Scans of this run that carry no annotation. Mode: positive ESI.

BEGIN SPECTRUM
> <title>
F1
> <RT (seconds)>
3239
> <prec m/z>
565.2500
# m/z|RA
547.5472|75
509.7924|54
509.1878|999
453.2022|71
377.1818|13
335.1523|183
327.3954|55
310.3182|38
309.3405|181
299.3732|47
282.3240|37
281.2933|143
279.1083|53
271.1369|98
243.1469|13
241.1845|34
223.0324|12
215.1232|45
END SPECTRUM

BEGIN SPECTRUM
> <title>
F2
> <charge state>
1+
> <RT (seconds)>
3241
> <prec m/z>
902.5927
# m/z|RA
885.8815|425
884.7435|856
875.3424|290
870.6025|442
867.8127|201
857.6254|207
845.9434|461
782.8718|197
780.8301|171
623.4702|245
622.1952|211
621.4850|385
603.6592|999
550.3066|211
543.3800|182
495.2306|203
415.4177|179
358.1769|289
END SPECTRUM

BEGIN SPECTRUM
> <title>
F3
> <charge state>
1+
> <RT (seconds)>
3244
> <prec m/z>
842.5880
# m/z|RA
832.4098|62
738.4158|51
738.3170|53
668.7736|65
649.3023|58
558.0026|57
551.2950|51
477.7368|63
385.0631|60
330.7093|59
326.8390|61
287.2661|59
285.0733|49
242.8332|51
207.7617|57
184.0751|999
169.9714|53
96.9133|56
END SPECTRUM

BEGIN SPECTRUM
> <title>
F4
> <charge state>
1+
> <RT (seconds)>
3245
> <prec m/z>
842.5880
# m/z|RA
842.5786|828
825.6318|510
824.6293|999
807.7474|499
806.7933|124
787.4042|324
786.4111|132
785.3856|193
782.1893|132
701.6552|193
657.7594|129
624.4166|669
518.4381|123
497.8075|129
458.3137|210
457.2765|148
455.3186|177
184.0129|235
END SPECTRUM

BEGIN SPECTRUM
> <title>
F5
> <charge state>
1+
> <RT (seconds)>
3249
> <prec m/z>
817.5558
# m/z|RA
730.4191|65
688.3563|65
679.7080|63
576.2685|172
564.1881|68
549.9399|80
512.9752|64
454.1110|69
306.1631|64
300.0008|82
219.2686|68
219.1765|999
195.0383|135
184.0755|542
163.1135|574
154.0803|63
133.8931|62
107.0168|67
END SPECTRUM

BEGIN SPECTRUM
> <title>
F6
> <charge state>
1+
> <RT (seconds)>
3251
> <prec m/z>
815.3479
# m/z|RA
732.5104|12
475.8419|10
379.2103|11
378.2055|16
321.2460|13
311.0724|13
219.1764|42
195.0382|166
185.0788|112
184.0752|999
163.0735|11
116.9691|43
END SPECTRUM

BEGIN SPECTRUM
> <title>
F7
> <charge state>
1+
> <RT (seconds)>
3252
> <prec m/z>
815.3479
# m/z|RA
797.7279|142
796.7528|61
771.6196|80
770.6044|395
759.5774|67
757.5525|61
686.6577|115
686.0333|62
674.6962|98
673.7224|70
630.5917|661
629.7407|93
596.5499|185
552.4382|117
219.1862|129
195.0039|999
184.9484|52
184.0267|430
END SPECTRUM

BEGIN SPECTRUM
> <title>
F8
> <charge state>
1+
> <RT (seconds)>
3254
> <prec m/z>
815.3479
# m/z|RA
797.6494|121
796.7255|59
770.5784|423
759.4563|72
756.6815|35
686.4773|66
674.6418|141
673.6213|62
658.4539|58
630.6025|589
629.5145|76
597.4064|35
596.5089|56
552.4833|118
219.2369|51
195.0074|999
185.1148|36
184.0399|353
END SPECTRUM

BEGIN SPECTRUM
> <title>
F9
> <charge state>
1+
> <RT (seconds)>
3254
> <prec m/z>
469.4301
# m/z|RA
414.0613|103
413.0588|999
340.3196|79
338.7880|69
329.1760|215
327.9853|72
250.2079|66
239.0495|451
227.0475|144
211.2494|64
169.0773|141
159.0816|100
141.0719|111
109.1019|84
END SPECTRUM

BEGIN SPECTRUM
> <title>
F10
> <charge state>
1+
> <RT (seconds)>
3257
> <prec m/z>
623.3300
# m/z|RA
623.3236|999
567.2587|7
566.2556|8
435.1647|100
434.1620|193
433.1588|101
379.1002|13
378.0985|22
377.0954|19
322.0366|8
296.1157|12
295.1134|10
245.0001|19
239.0484|7
190.1683|8
189.1658|10
148.1216|15
147.1185|26
END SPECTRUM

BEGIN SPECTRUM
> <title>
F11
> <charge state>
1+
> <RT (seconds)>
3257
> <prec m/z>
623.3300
# m/z|RA
567.3077|604
566.3361|268
511.2164|195
510.2466|167
509.3249|39
454.1647|42
435.1925|112
434.1893|460
433.2091|288
417.2085|999
378.1323|48
377.2054|47
361.1163|164
337.1953|59
336.1904|69
335.1938|50
272.2216|50
271.1892|40
END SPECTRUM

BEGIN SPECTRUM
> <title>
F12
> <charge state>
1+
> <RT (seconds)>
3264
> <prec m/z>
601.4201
# m/z|RA
556.9269|702
511.5737|693
457.1505|703
365.3697|633
363.9475|841
336.2072|805
217.2614|813
192.7780|637
147.1176|778
134.9349|673
95.0868|999
END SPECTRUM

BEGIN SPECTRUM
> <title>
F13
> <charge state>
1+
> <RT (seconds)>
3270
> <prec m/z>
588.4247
# m/z|RA
556.2381|343
519.2480|262
500.5009|222
431.2332|313
375.1721|289
370.1776|999
364.1428|252
344.1174|235
267.9818|309
263.2379|289
254.1289|221
249.1122|349
170.9625|273
152.0088|455
125.1507|275
94.8653|229
END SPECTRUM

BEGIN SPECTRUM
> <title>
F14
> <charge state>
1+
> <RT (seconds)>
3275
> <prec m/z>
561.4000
# m/z|RA
544.5092|999
527.4832|459
526.4985|449
509.4735|127
432.4196|133
431.4130|51
418.4045|182
417.3951|96
415.3972|52
404.3906|46
401.3767|52
282.2812|80
280.2668|50
263.2403|88
245.2295|55
135.1184|44
109.1019|69
95.0865|92
END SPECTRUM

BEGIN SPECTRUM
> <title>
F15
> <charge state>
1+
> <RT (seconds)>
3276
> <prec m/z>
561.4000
# m/z|RA
544.5480|999
543.6556|92
527.4803|72
526.5343|429
525.8244|17
509.4867|43
446.5454|13
432.5093|55
418.4479|40
417.4846|21
404.4815|15
390.4016|12
282.2927|19
281.2483|15
280.2437|93
263.2239|17
END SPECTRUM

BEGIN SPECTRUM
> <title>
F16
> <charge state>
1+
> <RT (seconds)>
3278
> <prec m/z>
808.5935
# m/z|RA
808.6042|140
790.6613|12
752.4354|11
749.6888|39
667.6008|105
625.6288|14
590.4236|82
589.4196|145
588.3954|59
526.4738|10
522.4349|12
372.1237|18
371.2368|73
370.1697|93
241.1520|11
184.0159|999
END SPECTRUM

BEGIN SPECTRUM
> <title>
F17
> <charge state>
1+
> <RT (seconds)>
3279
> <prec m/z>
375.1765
# m/z|RA
375.1765|249
319.1131|935
263.0500|999
END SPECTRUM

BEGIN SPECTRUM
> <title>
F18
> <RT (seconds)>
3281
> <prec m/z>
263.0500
# m/z|RA
250.1160|152
219.2789|169
218.2007|154
207.2172|181
203.2188|301
193.2357|176
189.2326|350
175.1414|367
169.1655|146
163.1945|919
161.1929|481
149.1696|913
147.1397|393
137.1767|278
135.1246|379
133.1715|212
126.9036|197
123.1554|999
END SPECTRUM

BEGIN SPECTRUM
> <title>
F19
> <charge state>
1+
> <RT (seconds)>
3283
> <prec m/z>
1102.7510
# m/z|RA
1084.9463|248
1069.0079|327
1046.6099|232
1044.9817|999
1043.8744|263
1043.0511|352
1017.8368|255
918.8799|398
906.7756|259
869.8162|218
833.2948|230
824.0078|284
785.6146|272
739.2052|420
686.2811|241
670.2902|220
526.3066|348
448.5091|253
END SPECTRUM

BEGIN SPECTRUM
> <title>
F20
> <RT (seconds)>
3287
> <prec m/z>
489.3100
# m/z|RA
471.4068|27
434.1206|19
433.2265|999
432.2683|278
431.3779|31
417.3793|17
377.1649|106
376.1628|68
375.1855|17
END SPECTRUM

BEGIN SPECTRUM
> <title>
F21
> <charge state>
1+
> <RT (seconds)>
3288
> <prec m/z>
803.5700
# m/z|RA
761.6942|62
618.1522|54
559.4088|53
532.3450|58
509.1747|103
439.4691|50
319.8600|55
297.6961|58
288.6999|64
221.1837|165
220.1796|813
219.1763|999
194.0229|53
186.9125|49
185.0922|53
184.0753|211
183.0462|58
182.2031|46
END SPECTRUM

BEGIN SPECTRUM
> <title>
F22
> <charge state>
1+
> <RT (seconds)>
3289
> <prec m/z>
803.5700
# m/z|RA
786.4746|625
785.3810|86
768.9192|17
730.5249|119
729.8186|59
728.5895|17
674.4865|15
673.4469|19
618.2695|42
562.3167|33
561.2686|55
506.2034|16
505.2039|22
221.1657|202
220.1607|850
219.1617|999
204.1649|36
203.1621|67
END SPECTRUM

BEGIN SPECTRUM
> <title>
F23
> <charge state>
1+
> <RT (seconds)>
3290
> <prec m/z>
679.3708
# m/z|RA
662.4647|579
661.6359|999
644.8159|153
641.5381|131
623.4998|580
621.2861|608
607.6519|255
596.8651|111
581.4248|151
547.4642|101
533.4343|115
510.1330|107
465.2980|222
461.5553|117
441.4311|138
341.3477|192
185.0871|186
184.1165|347
END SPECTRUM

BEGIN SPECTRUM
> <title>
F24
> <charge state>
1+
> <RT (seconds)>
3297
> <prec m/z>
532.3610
# m/z|RA
487.3021|54
431.2390|335
375.1761|999
319.1127|116
END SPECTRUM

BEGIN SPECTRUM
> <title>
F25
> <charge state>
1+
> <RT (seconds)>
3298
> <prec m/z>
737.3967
# m/z|RA
506.8468|68
503.5977|68
469.6943|56
446.7008|66
414.2403|52
286.1057|55
259.9573|65
226.8585|56
186.0791|95
185.0793|192
184.0752|999
170.8006|52
157.9803|56
149.9519|65
END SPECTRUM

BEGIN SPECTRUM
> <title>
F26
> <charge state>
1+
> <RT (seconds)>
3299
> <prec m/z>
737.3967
# m/z|RA
720.5844|197
719.6703|381
709.8153|120
681.4014|999
679.4091|188
677.5803|169
665.6696|150
651.4342|137
596.5981|287
552.6469|163
531.4110|120
388.3817|136
387.4379|107
377.1105|124
351.3653|329
311.2760|118
281.2722|122
184.0580|361
END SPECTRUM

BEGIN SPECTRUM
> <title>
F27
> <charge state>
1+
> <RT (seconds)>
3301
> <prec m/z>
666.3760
# m/z|RA
621.3169|999
565.2542|170
509.1905|403
453.1278|70
433.1583|48
335.1807|105
279.1174|86
271.2086|65
241.1985|11
223.0543|33
215.1453|29
END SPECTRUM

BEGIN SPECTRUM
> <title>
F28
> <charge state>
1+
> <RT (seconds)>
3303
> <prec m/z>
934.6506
# m/z|RA
917.4788|30
916.6239|35
899.6223|70
876.5052|23
861.6320|52
843.6670|103
806.4250|23
805.3956|289
787.5562|172
749.4116|999
748.4069|79
731.4963|294
693.3848|289
692.3129|60
675.4321|41
637.1382|73
583.6334|30
527.3036|66
END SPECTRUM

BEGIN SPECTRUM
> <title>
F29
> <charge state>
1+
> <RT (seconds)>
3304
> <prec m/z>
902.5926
# m/z|RA
885.8954|336
884.6173|573
857.4630|163
846.5199|110
842.6840|225
804.9879|147
770.5929|401
648.3612|384
638.4883|130
622.5912|113
603.4640|310
601.4330|171
592.3618|999
486.5512|158
485.4955|206
484.4138|148
455.2386|142
311.3293|137
END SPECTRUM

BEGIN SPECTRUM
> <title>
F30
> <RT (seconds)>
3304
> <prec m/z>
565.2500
# m/z|RA
565.2526|297
509.1895|285
453.1272|189
397.0613|45
377.0949|128
335.1806|129
327.3401|328
310.3135|990
309.3292|211
299.3087|344
282.2820|999
281.2980|227
279.1174|277
271.2086|247
243.1758|43
223.0541|273
215.1452|181
159.0821|80
END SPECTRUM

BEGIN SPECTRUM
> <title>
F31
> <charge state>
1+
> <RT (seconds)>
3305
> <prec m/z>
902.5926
# m/z|RA
885.8508|200
884.6268|664
857.5039|362
846.5509|304
843.6833|164
842.6598|200
770.5868|345
704.3206|152
649.4885|175
648.3172|401
622.2191|161
617.6550|128
604.2247|194
603.6124|724
592.3672|999
552.1510|132
486.3323|470
485.3752|467
END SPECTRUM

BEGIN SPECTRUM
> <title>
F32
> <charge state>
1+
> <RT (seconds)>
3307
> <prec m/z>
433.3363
# m/z|RA
377.0995|69
321.0285|35
306.1460|20
294.7367|20
253.3179|20
245.0000|60
233.7412|19
149.0249|999
147.1187|31
124.0706|17
118.8787|20
98.9854|44
END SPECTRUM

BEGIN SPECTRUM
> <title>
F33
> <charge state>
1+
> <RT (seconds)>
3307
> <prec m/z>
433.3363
# m/z|RA
377.1760|112
323.0576|21
321.0407|41
307.2165|195
294.7758|12
293.1904|172
290.0884|11
289.1105|999
279.2199|16
276.1191|17
275.1522|885
187.1616|15
166.9569|12
149.0131|111
141.1167|652
127.1091|593
99.0853|155
END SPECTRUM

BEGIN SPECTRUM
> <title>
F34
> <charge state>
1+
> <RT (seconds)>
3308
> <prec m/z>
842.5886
# m/z|RA
818.1838|85
760.4343|75
703.8677|71
625.3808|108
624.3707|457
461.9137|73
453.7029|79
451.9797|71
430.9511|76
425.6972|71
406.2063|175
315.0754|75
260.1115|76
250.8457|67
242.8029|69
184.0754|999
181.1228|70
138.0203|71
END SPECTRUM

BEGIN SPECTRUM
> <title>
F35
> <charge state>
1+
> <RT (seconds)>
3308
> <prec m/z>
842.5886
# m/z|RA
833.3424|56
825.5382|234
824.4436|311
807.8313|99
787.3184|255
786.5891|94
783.8563|98
702.4933|75
701.5945|85
657.6396|118
625.4550|406
624.4006|999
569.4900|54
489.4631|67
369.2574|50
311.2539|49
219.1791|72
184.1172|70
END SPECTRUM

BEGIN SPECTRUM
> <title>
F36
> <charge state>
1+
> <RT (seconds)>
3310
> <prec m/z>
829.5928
# m/z|RA
812.6722|108
811.7266|196
794.6912|39
784.1371|45
773.4646|95
772.5012|56
771.7589|51
770.6338|178
769.7000|92
753.5143|37
717.6460|54
716.7316|38
644.5629|36
611.5312|33
283.2939|54
219.1294|999
203.1639|101
184.1272|38
END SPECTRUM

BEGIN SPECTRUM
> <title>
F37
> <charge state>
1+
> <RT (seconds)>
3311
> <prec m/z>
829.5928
# m/z|RA
812.6069|111
811.6200|162
794.8356|29
793.7336|39
784.6309|40
783.7859|38
773.2273|248
771.4548|95
770.3807|164
766.6426|61
738.1602|29
728.4464|38
717.3256|50
688.6047|59
672.4152|37
283.2827|40
219.1015|999
203.2155|64
END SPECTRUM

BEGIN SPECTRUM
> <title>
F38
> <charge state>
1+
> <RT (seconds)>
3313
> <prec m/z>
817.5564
# m/z|RA
801.8401|40
797.8906|39
738.5118|39
721.3197|37
570.1247|39
498.2921|50
420.7149|39
409.4443|40
376.9456|41
336.1959|261
271.1959|44
219.1765|999
195.0378|110
185.0794|62
184.0752|731
179.1425|39
163.1136|182
121.0285|37
END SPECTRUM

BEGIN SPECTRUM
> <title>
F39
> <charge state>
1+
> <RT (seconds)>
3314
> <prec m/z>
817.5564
# m/z|RA
800.5339|102
799.3616|67
782.6859|38
772.6127|343
761.4836|70
757.6011|30
744.5732|187
688.3683|486
676.6295|79
632.2926|999
576.2936|561
564.4362|36
554.5063|29
526.4192|45
505.2944|49
470.1910|37
219.1109|519
184.1459|39
END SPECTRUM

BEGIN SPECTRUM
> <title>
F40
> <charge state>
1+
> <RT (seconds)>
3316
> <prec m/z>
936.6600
# m/z|RA
919.5935|229
918.6628|139
901.5867|226
845.7585|92
807.5939|204
806.6237|132
789.7267|246
751.4169|999
750.3917|777
749.0081|87
733.4901|304
732.3999|108
731.6171|80
695.5479|225
694.6985|342
693.9053|95
676.9434|149
311.3337|88
END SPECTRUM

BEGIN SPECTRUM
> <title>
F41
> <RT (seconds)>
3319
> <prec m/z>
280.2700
# m/z|RA
280.2666|999
263.2398|543
245.2291|333
184.1714|33
179.1815|43
165.1655|55
156.1401|33
151.1498|41
149.1340|42
142.1241|37
137.1339|36
128.1084|45
123.1182|42
121.1024|37
114.0926|42
109.1024|65
97.1023|34
95.0866|56
END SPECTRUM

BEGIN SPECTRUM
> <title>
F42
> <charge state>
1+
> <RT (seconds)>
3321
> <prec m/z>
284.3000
# m/z|RA
267.2191|999
266.2221|295
256.2633|54
249.2130|562
248.2822|157
242.2148|25
228.2676|51
227.2726|56
214.2180|34
213.2161|28
164.0918|24
158.1525|37
150.1100|45
129.1105|24
128.0626|25
125.0051|27
123.1320|25
88.1247|58
END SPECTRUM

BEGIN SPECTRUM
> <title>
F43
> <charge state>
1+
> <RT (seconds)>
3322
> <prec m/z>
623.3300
# m/z|RA
623.3229|999
567.2590|7
435.1650|110
434.1623|194
433.1592|113
416.1898|10
379.1001|10
378.0992|16
377.0967|18
321.0329|10
296.1175|10
295.1130|11
246.0033|8
244.9997|19
239.0478|10
189.1657|13
148.1216|15
147.1185|25
END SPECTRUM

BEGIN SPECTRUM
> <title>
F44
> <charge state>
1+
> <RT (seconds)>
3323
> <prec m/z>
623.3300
# m/z|RA
567.2775|446
566.2844|153
511.2033|152
510.2267|107
454.1421|27
435.1268|56
434.1685|192
433.1515|139
417.1671|999
416.4249|62
387.1600|31
361.0764|170
339.2598|25
337.2321|50
336.1675|49
335.1478|30
272.1688|41
271.1692|29
END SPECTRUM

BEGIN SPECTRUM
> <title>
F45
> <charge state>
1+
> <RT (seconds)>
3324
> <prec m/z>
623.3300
# m/z|RA
567.2769|383
566.3251|134
511.2338|132
510.2689|86
435.1638|45
434.1761|167
433.1663|108
417.1641|999
416.3009|38
387.1676|25
361.0807|148
339.2998|22
337.2018|41
336.1420|40
335.1505|22
273.1968|22
272.2007|33
271.1730|24
END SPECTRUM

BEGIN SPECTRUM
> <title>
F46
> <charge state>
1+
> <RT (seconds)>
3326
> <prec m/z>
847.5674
# m/z|RA
770.5186|57
552.3492|145
334.1798|77
233.1561|17
219.1767|999
205.1609|206
203.1451|13
184.0756|16
163.1134|47
149.0974|21
97.0659|74
END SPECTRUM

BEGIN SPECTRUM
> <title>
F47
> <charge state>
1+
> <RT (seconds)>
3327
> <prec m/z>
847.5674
# m/z|RA
815.6199|15
812.5714|43
798.5138|58
797.8837|16
784.5422|12
771.4996|13
770.5443|999
742.4968|21
686.4818|14
580.2664|39
574.2519|28
552.3824|715
524.2684|47
468.1641|38
456.2821|10
219.1571|128
END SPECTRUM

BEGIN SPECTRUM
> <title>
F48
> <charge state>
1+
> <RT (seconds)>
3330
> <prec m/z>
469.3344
# m/z|RA
452.3926|59
451.4476|999
423.4400|19
415.4996|25
413.1650|96
409.4851|35
397.3846|230
396.3997|105
395.3828|31
329.9463|19
329.1841|706
171.0535|27
END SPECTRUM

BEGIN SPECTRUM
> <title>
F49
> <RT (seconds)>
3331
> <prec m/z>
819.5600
# m/z|RA
802.5536|210
801.7196|163
776.3773|110
774.6061|662
746.5917|128
690.4576|690
689.4585|445
678.7113|289
634.4165|775
633.3491|548
578.3295|798
577.3881|999
576.2973|286
565.4851|114
283.1871|107
220.1729|150
219.1315|234
184.0414|177
END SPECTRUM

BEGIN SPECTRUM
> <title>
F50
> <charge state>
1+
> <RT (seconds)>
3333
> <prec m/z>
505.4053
# m/z|RA
496.2585|62
489.1914|131
488.3607|999
487.4441|965
475.8859|51
473.1823|38
469.7170|119
461.3756|38
460.4586|43
459.6771|108
450.3465|56
449.4246|70
447.4608|45
441.7130|38
433.4636|361
393.3391|56
377.4156|49
295.2625|42
END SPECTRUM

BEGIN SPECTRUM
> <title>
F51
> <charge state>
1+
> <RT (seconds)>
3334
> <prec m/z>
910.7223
# m/z|RA
892.9039|639
854.5441|443
850.5603|312
810.5466|321
759.9728|218
693.4753|266
692.4685|533
686.3474|274
664.5256|180
650.5336|999
649.6656|798
628.5034|425
578.7004|252
531.4720|199
454.4539|168
311.2946|326
283.1592|842
255.2529|382
END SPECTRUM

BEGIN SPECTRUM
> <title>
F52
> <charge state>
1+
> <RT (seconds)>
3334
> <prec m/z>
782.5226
# m/z|RA
564.3495|15
346.1801|327
303.1737|228
260.1674|490
234.1879|15
219.1767|999
203.1453|11
184.0754|970
125.0013|20
END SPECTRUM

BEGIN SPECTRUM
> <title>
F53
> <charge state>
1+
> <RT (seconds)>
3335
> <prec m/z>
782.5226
# m/z|RA
723.5068|20
641.5472|11
565.2363|15
564.3181|999
346.1487|459
303.1719|102
260.1421|441
244.1074|22
219.1601|41
184.0180|148
END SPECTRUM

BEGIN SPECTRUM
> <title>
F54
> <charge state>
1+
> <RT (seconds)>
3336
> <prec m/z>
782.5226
# m/z|RA
723.4047|18
641.6443|14
565.1611|16
564.3229|999
563.6943|85
346.7961|24
346.1177|475
303.1285|102
260.1008|433
244.0862|25
219.1119|44
183.9871|148
END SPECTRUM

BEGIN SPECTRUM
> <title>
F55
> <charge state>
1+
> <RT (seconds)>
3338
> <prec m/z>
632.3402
# m/z|RA
612.5748|27
585.0001|28
525.6597|28
441.4179|176
440.9491|26
440.4139|498
325.3139|126
277.9571|25
265.2736|45
264.2710|74
261.7711|26
175.1536|144
174.1506|999
164.9861|23
156.1401|111
114.8558|22
109.1017|29
END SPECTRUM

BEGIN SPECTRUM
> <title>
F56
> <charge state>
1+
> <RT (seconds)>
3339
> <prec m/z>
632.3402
# m/z|RA
615.4668|119
614.6311|266
613.6492|140
597.5203|38
596.6106|31
587.3079|46
585.9099|36
576.1922|307
574.6486|39
569.5674|69
464.1891|75
441.3861|230
440.3997|999
347.2712|105
264.2656|39
174.1081|289
163.1218|124
156.1088|32
END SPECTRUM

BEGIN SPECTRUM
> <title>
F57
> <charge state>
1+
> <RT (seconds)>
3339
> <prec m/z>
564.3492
# m/z|RA
346.1797|257
303.1740|13
260.1671|270
219.1765|999
END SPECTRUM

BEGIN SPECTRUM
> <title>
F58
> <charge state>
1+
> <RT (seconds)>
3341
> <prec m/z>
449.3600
# m/z|RA
432.4743|108
431.4398|999
421.5067|92
413.4559|155
395.3754|345
377.4187|80
309.2127|759
308.1790|670
307.2108|182
297.3375|179
291.1692|425
290.1783|386
289.1461|219
192.1990|173
143.1783|143
142.1197|536
141.1015|653
85.1194|387
END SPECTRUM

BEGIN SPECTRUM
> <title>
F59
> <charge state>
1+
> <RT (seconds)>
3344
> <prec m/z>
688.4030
# m/z|RA
679.8508|90
671.5781|999
670.6335|518
658.5151|158
632.4227|398
628.6210|116
624.7560|89
581.3912|78
547.4963|218
511.4713|88
431.1805|153
430.2192|84
414.3695|89
376.3133|95
364.3166|92
350.2861|128
185.1327|181
183.9849|468
END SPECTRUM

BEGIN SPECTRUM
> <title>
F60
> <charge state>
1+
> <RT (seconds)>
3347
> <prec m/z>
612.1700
# m/z|RA
584.5495|31
568.3723|26
557.3146|303
556.3109|127
501.2511|999
500.2472|684
499.2439|80
484.7051|31
445.1860|65
444.1827|86
440.2013|34
362.1425|29
356.0743|35
344.2724|31
311.2993|46
227.8326|35
170.1246|37
109.0041|26
END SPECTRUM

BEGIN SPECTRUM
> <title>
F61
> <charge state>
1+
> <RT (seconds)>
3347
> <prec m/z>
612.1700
# m/z|RA
596.3688|109
595.5923|73
594.6420|52
557.3329|999
556.3306|955
555.2682|96
536.5461|23
501.3431|78
500.3549|94
499.2628|18
357.0493|17
356.1462|27
327.2482|18
311.3167|35
298.1721|32
297.0970|31
282.1251|23
281.0735|23
END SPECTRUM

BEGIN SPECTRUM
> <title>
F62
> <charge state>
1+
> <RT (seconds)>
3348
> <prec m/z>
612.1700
# m/z|RA
596.6479|21
595.9912|183
594.9636|41
557.3417|911
556.3412|999
555.3861|102
535.5859|14
501.3279|71
500.3333|99
499.3028|25
357.1356|17
356.1254|20
355.0830|20
311.3642|35
298.0895|26
297.0709|36
282.0656|30
281.1336|37
END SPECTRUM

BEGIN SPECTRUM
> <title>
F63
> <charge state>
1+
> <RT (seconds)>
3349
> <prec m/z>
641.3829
# m/z|RA
625.1733|54
624.3755|999
623.6565|408
622.5140|73
605.5641|212
585.3479|160
583.8246|46
581.5494|51
568.4087|52
551.4213|71
480.4254|39
447.4407|55
389.3379|45
360.2897|45
339.9959|233
283.2790|96
267.2187|472
195.0815|603
END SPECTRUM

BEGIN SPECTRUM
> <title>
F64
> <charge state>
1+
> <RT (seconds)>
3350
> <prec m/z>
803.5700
# m/z|RA
715.9229|37
712.2730|40
339.2926|84
221.1833|144
220.1798|787
219.1765|999
212.0704|43
184.0753|252
183.9823|41
180.0274|47
175.8001|40
END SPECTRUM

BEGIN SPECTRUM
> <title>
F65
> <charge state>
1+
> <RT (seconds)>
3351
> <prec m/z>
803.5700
# m/z|RA
786.5894|366
785.9734|312
784.3656|39
730.4713|146
729.3236|49
674.2894|29
618.7521|17
617.8876|29
562.3352|28
561.3060|29
505.1439|34
385.2908|23
339.2369|34
221.0965|188
220.1060|805
219.1052|999
204.1447|35
203.1400|70
END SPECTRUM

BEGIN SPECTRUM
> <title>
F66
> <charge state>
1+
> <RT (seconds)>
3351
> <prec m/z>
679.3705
# m/z|RA
662.5999|478
661.5926|358
639.3745|96
623.2767|379
621.5195|999
619.6300|163
607.7394|121
549.4476|101
529.7548|106
521.5932|205
519.6120|116
508.5421|130
489.5480|113
458.8813|104
340.2193|94
323.2662|105
185.1415|209
184.0796|474
END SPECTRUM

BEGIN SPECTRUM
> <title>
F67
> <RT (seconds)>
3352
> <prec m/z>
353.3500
# m/z|RA
336.3616|30
335.2892|155
321.3656|13
317.3286|29
307.3594|16
299.2646|237
297.3112|40
285.9325|17
285.2537|999
283.2144|78
279.3477|33
265.2079|40
263.2624|25
261.3082|30
137.1064|16
125.1057|14
111.1475|16
109.1163|21
END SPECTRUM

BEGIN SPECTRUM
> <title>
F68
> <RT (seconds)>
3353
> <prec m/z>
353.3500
# m/z|RA
336.3022|29
335.3183|113
317.3687|26
307.3559|15
299.2978|265
297.2547|26
286.0545|20
285.2856|999
283.2915|67
281.3138|43
279.2884|29
267.2340|38
265.2920|43
263.1986|30
261.3181|19
227.1679|14
153.0187|13
125.0390|16
END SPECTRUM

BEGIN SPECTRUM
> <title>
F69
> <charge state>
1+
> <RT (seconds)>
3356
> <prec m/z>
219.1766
# m/z|RA
203.2171|440
202.0867|110
201.2357|54
177.1366|116
141.0592|999
123.1569|175
121.0486|127
END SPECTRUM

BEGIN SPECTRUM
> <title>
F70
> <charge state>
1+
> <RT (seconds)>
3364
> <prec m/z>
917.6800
# m/z|RA
901.3701|260
900.5852|234
899.6140|276
889.9572|248
861.5582|253
857.6803|194
843.8066|197
833.9374|268
832.6959|363
816.6632|205
813.3981|216
640.4850|159
633.3951|231
471.3716|435
470.3865|999
469.5189|608
431.3141|175
311.3889|346
END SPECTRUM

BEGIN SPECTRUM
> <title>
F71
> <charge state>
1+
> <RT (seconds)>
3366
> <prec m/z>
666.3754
# m/z|RA
621.3164|999
565.2537|162
554.3437|13
509.1901|392
498.2798|11
453.1275|67
433.1584|50
335.1803|106
279.1173|85
271.2084|64
243.1761|11
241.1979|12
223.0542|34
215.1453|33
213.1657|12
END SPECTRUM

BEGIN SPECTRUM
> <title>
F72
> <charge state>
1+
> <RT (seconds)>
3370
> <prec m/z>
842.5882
# m/z|RA
825.7278|540
824.6215|998
823.8071|218
787.3872|999
786.5051|438
785.4913|232
782.4165|261
765.7140|183
757.6914|145
702.6121|831
662.4799|193
657.6484|737
603.6672|563
505.2323|380
407.3436|150
298.2455|179
280.7480|142
184.1039|244
END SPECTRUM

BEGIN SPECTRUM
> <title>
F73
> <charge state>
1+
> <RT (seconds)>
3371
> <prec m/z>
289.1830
# m/z|RA
281.7253|667
224.9658|905
184.0731|999
129.0360|651
106.9553|709
101.9387|632
END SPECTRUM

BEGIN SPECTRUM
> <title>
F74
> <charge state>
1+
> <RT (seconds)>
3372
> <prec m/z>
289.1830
# m/z|RA
271.2393|999
257.2695|95
253.1606|831
245.0787|303
243.2942|292
233.0863|350
225.0174|79
219.1577|164
217.1732|192
207.1016|197
205.2260|181
189.2225|118
151.1595|81
149.1051|118
139.1358|63
137.0954|280
135.0717|170
93.0426|66
END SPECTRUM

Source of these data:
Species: Mus musculus
Acquired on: LTQ Orbitrap Velos
Preparation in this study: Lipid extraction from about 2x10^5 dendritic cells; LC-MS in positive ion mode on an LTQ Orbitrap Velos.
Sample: time: 12 h; treatment: West Nile virus wild type (WNV-NY); material: dendritic cells; method: lipidomics, positive mode, LTQ Orbitrap Velos
Project: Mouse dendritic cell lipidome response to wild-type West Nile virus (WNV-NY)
